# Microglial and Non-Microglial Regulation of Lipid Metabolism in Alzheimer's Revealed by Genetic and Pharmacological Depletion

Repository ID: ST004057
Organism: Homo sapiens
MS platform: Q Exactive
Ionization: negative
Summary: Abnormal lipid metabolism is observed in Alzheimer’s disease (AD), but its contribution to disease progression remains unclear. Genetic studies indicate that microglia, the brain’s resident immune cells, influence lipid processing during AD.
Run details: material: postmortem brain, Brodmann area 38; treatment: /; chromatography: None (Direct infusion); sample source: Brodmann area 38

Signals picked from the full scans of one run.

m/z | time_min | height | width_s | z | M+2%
559.948 | 0.03 | 3.0e5 | 13 | - | -
678.459 | 0.03 | 9.9e4 | 4 | - | -
672.876 | 0.03 | 9.5e4 | 3 | - | -
606.884 | 0.03 | 9.3e4 | 7 | - | -
575.943 | 0.03 | 8.3e4 | 5 | - | -
680.951 | 0.03 | 8.4e4 | 8 | - | -
690.939 | 0.03 | 8.3e4 | 5 | - | -
818.481 | 0.08 | 2.4e5 | 7 | 1 | -
748.479 | 0.08 | 1.5e5 | 13 | - | -
720.512 | 0.08 | 1.4e5 | 19 | 1 | -
764.517 | 0.08 | 1.2e5 | 5 | - | -
714.996 | 0.08 | 1.0e5 | 5 | - | -
678.398 | 0.08 | 9.8e4 | 8 | - | -
684.580 | 0.08 | 9.8e4 | 3 | - | -
784.507 | 0.08 | 9.6e4 | 6 | - | -
826.550 | 0.08 | 8.7e4 | 13 | - | -
594.875 | 0.08 | 8.6e4 | 2 | - | -
792.548 | 0.17 | 1.4e5 | 13 | 1 | -
834.480 | 0.17 | 1.1e5 | 14 | - | -
678.396 | 0.21 | 8.9e4 | 8 | - | -
850.516 | 0.23 | 9.1e4 | 15 | - | -
780.523 | 0.25 | 1.1e5 | 7 | - | -
678.456 | 0.25 | 9.8e4 | 8 | - | -
788.574 | 0.25 | 8.8e4 | 3 | - | -
600.507 | 0.30 | 1.1e6 | 4 | - | -
840.563 | 0.30 | 6.9e5 | 24 | - | -
795.543 | 0.30 | 3.4e5 | 7 | - | -
751.500 | 0.30 | 3.3e5 | 4 | - | -
800.536 | 0.30 | 2.6e5 | 9 | - | -
844.635 | 0.30 | 1.7e5 | 7 | - | -
942.799 | 0.30 | 1.4e5 | 6 | - | -
605.366 | 0.30 | 1.3e5 | 4 | - | -
760.480 | 0.30 | 1.2e5 | 5 | 2 | -
834.563 | 0.30 | 1.2e5 | 7 | - | -
678.398 | 0.30 | 1.1e5 | 12 | - | -
822.572 | 0.30 | 1.1e5 | 5 | 1 | -
918.657 | 0.30 | 1.1e5 | 6 | - | -
678.459 | 0.30 | 1.1e5 | 9 | - | -
907.526 | 0.30 | 1.0e5 | 16 | - | -
788.573 | 0.30 | 9.7e4 | 4 | - | -
870.615 | 0.30 | 9.5e4 | 5 | 1 | -
629.540 | 0.30 | 9.0e4 | 3 | - | -
863.649 | 0.30 | 8.8e4 | 4 | - | -
793.550 | 0.30 | 8.7e4 | 6 | - | -
860.933 | 0.30 | 8.6e4 | 5 | - | -
580.358 | 0.30 | 1.5e5 | 3 | - | -
709.937 | 0.31 | 1.2e5 | 4 | - | -
595.883 | 0.32 | 1.5e5 | 6 | - | -
618.373 | 0.32 | 1.1e5 | 4 | - | -
594.875 | 0.33 | 1.7e5 | 6 | - | -
748.479 | 0.33 | 1.7e5 | 4 | - | -
762.996 | 0.33 | 1.6e5 | 4 | - | -
714.491 | 0.33 | 1.5e5 | 5 | - | -
825.925 | 0.33 | 1.2e5 | 7 | - | -
614.752 | 0.33 | 9.8e4 | 7 | - | -
869.546 | 0.33 | 9.7e4 | 6 | - | -
714.465 | 0.44 | 1.0e5 | 4 | 1 | -
716.517 | 0.44 | 1.0e5 | 13 | 1 | -
627.554 | 0.44 | 8.6e4 | 3 | - | -
795.512 | 0.45 | 1.5e5 | 9 | - | -
696.473 | 0.45 | 1.5e5 | 29 | - | -
786.558 | 0.45 | 1.4e5 | 4 | - | -
698.464 | 0.45 | 1.1e5 | 12 | - | -
576.948 | 0.45 | 1.0e5 | 7 | - | -
752.553 | 0.45 | 1.0e5 | 4 | - | -
844.599 | 0.48 | 8.6e4 | 5 | - | -
780.523 | 0.49 | 1.3e5 | 14 | - | -
788.573 | 0.51 | 1.1e5 | 6 | - | -
565.515 | 0.51 | 1.5e5 | 7 | - | -
821.509 | 0.51 | 1.2e5 | 4 | - | -
617.365 | 0.51 | 9.5e4 | 4 | 2 | -
722.464 | 0.51 | 9.5e4 | 4 | 2 | -
888.558 | 0.52 | 2.6e5 | 5 | - | -
859.521 | 0.52 | 2.5e5 | 12 | - | -
595.382 | 0.52 | 1.8e5 | 14 | - | -
602.313 | 0.52 | 1.8e5 | 4 | - | -
701.486 | 0.52 | 1.1e5 | 5 | - | -
709.364 | 0.52 | 8.5e4 | 19 | - | -
765.561 | 0.53 | 1.4e5 | 5 | - | -
699.973 | 0.53 | 1.1e5 | 6 | 1 | -
678.398 | 0.53 | 1.1e5 | 5 | - | -
790.529 | 0.54 | 2.5e5 | 3 | - | -
678.458 | 0.55 | 1.1e5 | 10 | - | -
628.365 | 0.58 | 3.0e5 | 24 | - | -
810.556 | 0.58 | 1.2e5 | 20 | - | -
819.511 | 0.58 | 1.2e5 | 19 | - | -
804.510 | 0.59 | 1.8e5 | 5 | - | -
565.533 | 0.59 | 1.5e5 | 14 | - | -
919.629 | 0.59 | 1.4e5 | 19 | - | -
659.544 | 0.59 | 1.3e5 | 9 | - | -
742.933 | 0.59 | 1.2e5 | 23 | - | -
976.776 | 0.59 | 1.0e5 | 21 | - | -
700.410 | 0.59 | 9.4e4 | 10 | - | -
830.526 | 0.60 | 1.1e5 | 23 | - | -
766.509 | 0.60 | 1.1e5 | 17 | - | -
711.974 | 0.61 | 2.0e5 | 10 | - | -
792.548 | 0.61 | 1.8e5 | 15 | - | -
918.655 | 0.61 | 1.3e5 | 18 | - | -
726.365 | 0.61 | 1.1e5 | 5 | - | -
840.564 | 0.62 | 8.1e5 | 9 | - | -
573.307 | 0.62 | 2.6e5 | 19 | - | -
728.506 | 0.62 | 2.0e5 | 7 | - | -
835.559 | 0.62 | 1.9e5 | 13 | - | -
781.527 | 0.62 | 1.1e5 | 7 | - | -
709.937 | 0.62 | 9.9e4 | 18 | - | -
702.509 | 0.62 | 8.9e4 | 7 | - | -
747.490 | 0.63 | 1.1e5 | 9 | - | -
859.521 | 0.64 | 2.7e5 | 12 | - | -
777.557 | 0.64 | 1.6e5 | 14 | - | -
581.366 | 0.64 | 1.5e5 | 15 | 2 | -
772.521 | 0.64 | 1.4e5 | 21 | - | -
822.521 | 0.64 | 1.4e5 | 29 | - | -
822.573 | 0.64 | 1.3e5 | 6 | - | -
905.510 | 0.64 | 1.2e5 | 4 | - | -
775.525 | 0.64 | 1.1e5 | 20 | - | -
788.573 | 0.64 | 1.0e5 | 6 | - | -
684.581 | 0.64 | 9.4e4 | 8 | - | -
869.546 | 0.64 | 8.5e4 | 23 | - | -
735.973 | 0.64 | 2.3e5 | 19 | - | -
556.312 | 0.64 | 1.6e5 | 24 | - | -
592.358 | 0.64 | 1.3e5 | 13 | - | -
786.558 | 0.64 | 1.3e5 | 7 | - | -
625.939 | 0.64 | 8.5e4 | 4 | - | -
747.973 | 0.68 | 1.3e5 | 14 | - | -
826.508 | 0.68 | 1.1e5 | 15 | - | -
842.925 | 0.68 | 8.4e4 | 25 | - | -
811.561 | 0.68 | 8.3e4 | 8 | - | -
790.529 | 0.71 | 4.0e5 | 7 | - | -
973.775 | 0.71 | 3.9e5 | 74 | 1 | 41
711.431 | 0.71 | 2.2e5 | 23 | - | -
908.633 | 0.71 | 2.1e5 | 23 | - | -
818.526 | 0.71 | 2.0e5 | 5 | 1 | -
600.489 | 0.71 | 1.6e5 | 7 | - | -
744.548 | 0.71 | 1.5e5 | 6 | 1 | -
722.507 | 0.71 | 1.4e5 | 9 | - | -
758.491 | 0.71 | 1.4e5 | 25 | - | -
806.490 | 0.71 | 1.4e5 | 20 | - | -
818.575 | 0.71 | 1.2e5 | 21 | - | -
700.478 | 0.71 | 1.2e5 | 9 | 1 | -
918.660 | 0.71 | 1.2e5 | 7 | 1 | -
678.459 | 0.71 | 1.2e5 | 14 | - | -
866.496 | 0.71 | 1.2e5 | 9 | - | -
788.574 | 0.71 | 1.1e5 | 5 | - | -
563.499 | 0.71 | 1.1e5 | 8 | - | -
878.489 | 0.71 | 1.0e5 | 9 | - | -
565.342 | 0.71 | 1.0e5 | 29 | - | -
572.476 | 0.71 | 1.0e5 | 21 | - | -
599.523 | 0.71 | 9.4e4 | 32 | - | -
820.540 | 0.71 | 9.1e4 | 5 | - | -
684.535 | 0.71 | 9.0e4 | 40 | - | -
752.543 | 0.71 | 8.6e4 | 3 | - | -
708.431 | 0.71 | 1.6e6 | 69 | 1 | -
794.540 | 0.71 | 7.0e5 | 69 | - | -
750.494 | 0.71 | 4.8e5 | 24 | - | -
598.491 | 0.71 | 4.5e5 | 24 | - | -
833.510 | 0.71 | 3.6e5 | 15 | - | -
809.546 | 0.71 | 3.4e5 | 19 | - | -
740.004 | 0.71 | 3.4e5 | 27 | 1 | -
808.506 | 0.71 | 3.4e5 | 25 | - | -
904.647 | 0.71 | 3.3e5 | 19 | - | -
713.989 | 0.71 | 3.2e5 | 10 | - | -
910.545 | 0.71 | 3.1e5 | 9 | - | -
802.553 | 0.71 | 3.0e5 | 45 | 1 | -
682.584 | 0.71 | 2.9e5 | 24 | 1 | -
806.524 | 0.71 | 2.7e5 | 19 | - | -
797.526 | 0.71 | 2.5e5 | 24 | - | -
774.522 | 0.71 | 2.2e5 | 19 | - | -
761.487 | 0.71 | 2.1e5 | 9 | - | -
941.796 | 0.71 | 2.0e5 | 9 | - | -
865.571 | 0.71 | 2.0e5 | 5 | - | -
779.572 | 0.71 | 1.8e5 | 15 | - | -
792.549 | 0.71 | 1.8e5 | 9 | - | -
594.374 | 0.71 | 1.7e5 | 28 | - | -
768.524 | 0.71 | 1.7e5 | 23 | - | -
862.601 | 0.71 | 1.6e5 | 3 | 1 | -
562.515 | 0.71 | 1.6e5 | 14 | - | -
801.540 | 0.71 | 1.6e5 | 7 | - | -
585.483 | 0.71 | 1.5e5 | 6 | - | -
678.398 | 0.71 | 1.5e5 | 12 | - | -
892.636 | 0.71 | 1.4e5 | 7 | - | -
877.620 | 0.71 | 1.4e5 | 44 | - | -
701.506 | 0.71 | 1.4e5 | 5 | - | -
583.452 | 0.71 | 1.2e5 | 10 | - | -
816.525 | 0.71 | 1.1e5 | 34 | - | -
821.528 | 0.71 | 1.1e5 | 6 | - | -
782.528 | 0.71 | 1.1e5 | 15 | - | -
607.467 | 0.71 | 1.0e5 | 22 | - | -
788.499 | 0.71 | 9.9e4 | 52 | - | -
626.945 | 0.71 | 9.1e4 | 5 | - | -
868.593 | 0.71 | 9.0e4 | 13 | - | -
734.465 | 0.71 | 8.8e4 | 7 | 2 | -
847.524 | 0.71 | 8.8e4 | 9 | - | -
782.490 | 0.71 | 8.7e4 | 5 | - | -
753.011 | 0.71 | 8.6e4 | 6 | - | -
566.518 | 0.71 | 8.5e4 | 8 | - | -
888.558 | 0.72 | 3.6e5 | 10 | 1 | -
859.522 | 0.72 | 2.5e5 | 20 | - | -
658.376 | 0.72 | 1.6e5 | 36 | - | -
710.463 | 0.72 | 1.6e5 | 6 | - | -
856.503 | 0.72 | 1.2e5 | 30 | - | -
894.617 | 0.72 | 1.0e5 | 6 | - | -
827.450 | 0.72 | 9.2e4 | 8 | - | -
942.918 | 0.72 | 8.6e4 | 16 | - | -
659.941 | 0.74 | 1.0e5 | 4 | - | -
746.482 | 0.76 | 9.9e4 | 28 | - | -
692.936 | 0.77 | 9.6e4 | 9 | - | -
837.574 | 0.78 | 1.8e5 | 25 | - | -
678.398 | 0.78 | 1.2e5 | 2 | - | -
810.558 | 0.78 | 1.2e5 | 12 | - | -
780.524 | 0.78 | 1.1e5 | 19 | - | -
788.574 | 0.78 | 9.7e4 | 3 | - | -
614.752 | 0.78 | 9.6e4 | 10 | - | -
760.981 | 0.78 | 1.3e5 | 5 | - | -
698.464 | 0.78 | 1.0e5 | 5 | - | -
846.521 | 0.81 | 9.5e4 | 6 | - | -
790.529 | 0.86 | 3.2e5 | 3 | - | -
901.619 | 0.86 | 1.3e5 | 7 | - | -
850.516 | 0.86 | 1.1e5 | 25 | - | -
857.461 | 0.86 | 1.0e5 | 7 | - | -
797.542 | 0.86 | 9.4e4 | 6 | - | -
606.374 | 0.87 | 2.2e5 | 37 | - | -
760.480 | 0.87 | 1.4e5 | 9 | - | -
826.552 | 0.87 | 1.3e5 | 5 | 1 | -
782.490 | 0.87 | 9.0e4 | 4 | - | -
745.496 | 0.89 | 1.2e5 | 28 | - | -
788.575 | 0.89 | 9.5e4 | 10 | - | -
580.358 | 0.89 | 8.5e4 | 21 | - | -
840.564 | 0.90 | 7.8e5 | 30 | - | -
723.472 | 0.90 | 4.2e5 | 21 | - | -
796.537 | 0.90 | 2.6e5 | 14 | - | -
564.339 | 0.90 | 2.6e5 | 13 | - | -
762.499 | 0.90 | 2.5e5 | 13 | - | -
749.526 | 0.90 | 2.3e5 | 10 | - | -
749.472 | 0.90 | 2.2e5 | 25 | - | -
714.492 | 0.90 | 2.2e5 | 18 | - | -
874.600 | 0.90 | 1.9e5 | 28 | - | -
740.507 | 0.90 | 1.8e5 | 8 | - | -
629.369 | 0.90 | 1.5e5 | 23 | - | -
678.398 | 0.90 | 1.4e5 | 9 | - | -
786.557 | 0.90 | 1.2e5 | 3 | - | -
605.867 | 0.90 | 1.1e5 | 9 | - | -
607.883 | 0.90 | 1.0e5 | 16 | - | -
678.459 | 0.90 | 9.9e4 | 13 | - | -
808.659 | 0.90 | 8.9e4 | 11 | - | -
901.537 | 0.90 | 8.7e4 | 8 | - | -
698.966 | 0.94 | 1.0e5 | 9 | - | -
889.557 | 0.99 | 8.3e4 | 4 | - | -
678.458 | 1.00 | 1.0e5 | 5 | - | -
790.530 | 1.01 | 4.4e5 | 6 | 1 | -
792.547 | 1.01 | 1.3e5 | 5 | - | -
765.520 | 1.01 | 1.1e5 | 12 | - | -
730.495 | 1.01 | 1.0e5 | 3 | - | -
593.404 | 1.01 | 9.4e4 | 23 | - | -
788.574 | 1.05 | 1.0e5 | 6 | - | -
669.452 | 1.05 | 9.8e4 | 31 | - | -
609.944 | 1.06 | 1.2e5 | 4 | - | -
786.559 | 1.06 | 9.7e4 | 12 | - | -
587.301 | 1.06 | 9.3e4 | 6 | - | -
606.875 | 1.12 | 1.5e5 | 4 | - | -
826.553 | 1.12 | 1.2e5 | 17 | - | -
810.558 | 1.12 | 8.6e4 | 9 | - | -
605.366 | 1.13 | 1.4e5 | 4 | - | -
792.546 | 1.13 | 1.2e5 | 5 | - | -
918.660 | 1.18 | 8.9e4 | 6 | - | -
792.548 | 1.19 | 1.5e5 | 10 | 1 | -
678.458 | 1.19 | 1.1e5 | 4 | - | -
889.567 | 1.19 | 9.7e4 | 3 | - | -
786.559 | 1.19 | 9.6e4 | 8 | - | -
875.603 | 1.19 | 8.4e4 | 9 | - | -
741.009 | 1.20 | 8.7e4 | 3 | - | -
788.574 | 1.20 | 8.6e4 | 3 | - | -
790.529 | 1.21 | 3.0e5 | 7 | - | -
835.581 | 1.21 | 1.5e5 | 4 | - | -
788.571 | 1.26 | 9.1e4 | 5 | - | -
840.564 | 1.27 | 9.1e5 | 13 | - | -
769.528 | 1.28 | 9.9e4 | 4 | - | -
743.536 | 1.28 | 8.3e4 | 4 | - | -
865.571 | 1.29 | 1.9e5 | 5 | - | -
711.974 | 1.29 | 1.8e5 | 5 | - | -
710.966 | 1.29 | 1.5e5 | 3 | - | -
609.944 | 1.29 | 1.3e5 | 4 | - | -
786.558 | 1.29 | 1.2e5 | 5 | - | -
747.472 | 1.29 | 1.2e5 | 6 | - | -
912.561 | 1.29 | 9.8e4 | 5 | - | -
772.543 | 1.29 | 8.7e4 | 4 | - | -
771.529 | 1.29 | 8.5e4 | 5 | - | -
982.835 | 1.30 | 1.5e5 | 6 | - | -
678.459 | 1.30 | 1.0e5 | 3 | - | -
788.574 | 1.30 | 9.9e4 | 4 | - | -
592.860 | 1.30 | 9.6e4 | 7 | - | -
564.530 | 1.31 | 3.6e5 | 4 | - | -
749.526 | 1.31 | 2.1e5 | 4 | - | -
908.633 | 1.31 | 1.7e5 | 4 | - | -
765.561 | 1.31 | 1.4e5 | 5 | - | -
734.465 | 1.31 | 1.0e5 | 6 | - | -
855.494 | 1.31 | 9.9e4 | 30 | - | -
823.525 | 1.32 | 8.5e4 | 6 | - | -
735.472 | 1.35 | 2.8e5 | 7 | - | -
728.506 | 1.35 | 1.7e5 | 10 | 2 | -
592.943 | 1.35 | 1.5e5 | 2 | - | -
629.369 | 1.35 | 1.4e5 | 7 | - | -
786.558 | 1.35 | 1.2e5 | 7 | - | -
678.398 | 1.35 | 1.1e5 | 13 | - | -
780.524 | 1.38 | 1.3e5 | 5 | - | -
698.464 | 1.40 | 1.1e5 | 7 | - | -
821.527 | 1.40 | 1.0e5 | 10 | - | -
840.564 | 1.40 | 7.1e5 | 24 | - | -
748.469 | 1.40 | 5.7e5 | 14 | - | -
713.487 | 1.40 | 3.5e5 | 12 | - | -
748.981 | 1.40 | 3.0e5 | 7 | - | -
853.571 | 1.40 | 1.6e5 | 7 | - | -
593.868 | 1.40 | 1.4e5 | 5 | 2 | -
620.915 | 1.40 | 1.4e5 | 8 | - | -
745.496 | 1.40 | 1.2e5 | 24 | - | -
678.398 | 1.40 | 1.1e5 | 3 | - | -
601.317 | 1.40 | 1.0e5 | 7 | - | -
646.608 | 1.40 | 9.2e4 | 6 | - | -
811.560 | 1.41 | 9.7e4 | 6 | - | -
815.557 | 1.44 | 6.9e5 | 40 | - | -
817.572 | 1.44 | 4.5e5 | 40 | - | -
834.577 | 1.44 | 2.5e5 | 10 | - | -
914.631 | 1.44 | 2.4e5 | 12 | - | -
859.522 | 1.44 | 2.3e5 | 22 | - | -
921.645 | 1.44 | 2.0e5 | 8 | - | -
806.491 | 1.44 | 1.5e5 | 18 | - | -
775.525 | 1.44 | 1.4e5 | 6 | - | -
866.496 | 1.44 | 1.3e5 | 2 | - | -
810.558 | 1.44 | 1.2e5 | 4 | - | -
722.464 | 1.44 | 1.0e5 | 2 | - | -
768.540 | 1.44 | 9.2e4 | 6 | - | -
827.450 | 1.44 | 8.5e4 | 12 | - | -
790.529 | 1.45 | 2.5e5 | 9 | - | -
699.974 | 1.45 | 1.2e5 | 12 | - | -
583.452 | 1.45 | 1.1e5 | 5 | - | -
792.549 | 1.48 | 1.8e5 | 5 | - | -
862.646 | 1.48 | 1.0e5 | 6 | - | -
602.313 | 1.49 | 1.9e5 | 3 | - | -
678.398 | 1.49 | 1.2e5 | 13 | - | -
678.459 | 1.49 | 1.1e5 | 8 | - | -
684.535 | 1.49 | 9.8e4 | 7 | - | -
960.927 | 1.49 | 8.5e4 | 13 | - | -
851.554 | 1.49 | 8.5e4 | 9 | - | -
759.530 | 1.50 | 1.6e5 | 3 | - | -
870.938 | 1.50 | 9.8e4 | 8 | - | -
785.546 | 1.51 | 2.4e5 | 31 | - | -
918.626 | 1.51 | 2.3e5 | 13 | - | -
810.555 | 1.51 | 1.2e5 | 19 | - | -
771.511 | 1.51 | 9.6e4 | 10 | - | -
860.630 | 1.51 | 9.3e4 | 17 | - | -
617.867 | 1.52 | 8.4e4 | 9 | - | -
876.929 | 1.54 | 9.7e4 | 8 | - | -
735.974 | 1.55 | 2.2e5 | 18 | - | -
710.463 | 1.55 | 1.9e5 | 6 | - | -
628.538 | 1.55 | 1.8e5 | 13 | - | -
699.974 | 1.55 | 1.7e5 | 3 | - | -
877.620 | 1.55 | 1.7e5 | 9 | - | -
673.475 | 1.55 | 1.6e5 | 5 | - | -
747.973 | 1.55 | 1.3e5 | 4 | - | -
678.459 | 1.55 | 1.2e5 | 4 | - | -
788.574 | 1.55 | 1.2e5 | 3 | - | -
788.499 | 1.55 | 1.2e5 | 11 | - | -
734.966 | 1.55 | 1.1e5 | 7 | - | -
609.944 | 1.55 | 1.1e5 | 5 | - | -
844.555 | 1.55 | 1.0e5 | 3 | - | -
869.546 | 1.55 | 1.0e5 | 9 | - | -
698.966 | 1.55 | 8.6e4 | 6 | - | -
714.465 | 1.56 | 1.2e5 | 5 | - | -
871.526 | 1.60 | 1.5e5 | 19 | - | -
780.523 | 1.60 | 1.0e5 | 5 | - | -
614.752 | 1.60 | 9.4e4 | 5 | - | -
788.574 | 1.60 | 9.0e4 | 5 | - | -
734.465 | 1.60 | 1.1e5 | 14 | - | -
892.923 | 1.60 | 1.0e5 | 17 | - | -
826.550 | 1.60 | 9.1e4 | 22 | - | -
786.559 | 1.63 | 1.4e5 | 21 | - | -
580.358 | 1.64 | 9.8e4 | 11 | - | -
762.514 | 1.64 | 9.2e4 | 4 | - | -
770.499 | 1.64 | 8.5e4 | 5 | - | -
595.883 | 1.66 | 1.7e5 | 8 | - | -
760.481 | 1.66 | 1.7e5 | 4 | - | -
618.875 | 1.66 | 1.3e5 | 5 | - | -
810.559 | 1.66 | 1.2e5 | 4 | - | -
678.458 | 1.66 | 1.2e5 | 9 | - | -
699.472 | 1.67 | 1.9e5 | 4 | - | -
581.868 | 1.67 | 1.0e5 | 22 | 2 | -
752.554 | 1.70 | 9.4e4 | 8 | - | -
605.868 | 1.71 | 1.2e5 | 10 | - | -
744.511 | 1.71 | 8.5e4 | 16 | - | -
617.365 | 1.73 | 8.9e4 | 10 | - | -
678.398 | 1.74 | 1.2e5 | 8 | - | -
761.989 | 1.75 | 2.2e5 | 17 | - | -
918.655 | 1.75 | 1.5e5 | 12 | - | -
834.480 | 1.75 | 1.2e5 | 17 | - | -
826.552 | 1.75 | 1.1e5 | 15 | 1 | -
722.966 | 1.75 | 1.0e5 | 5 | - | -
681.467 | 1.75 | 8.8e4 | 12 | - | -
820.506 | 1.76 | 2.0e5 | 20 | - | -
805.514 | 1.77 | 1.2e5 | 6 | - | -
788.575 | 1.77 | 1.2e5 | 8 | - | -
788.499 | 1.77 | 1.1e5 | 5 | - | -
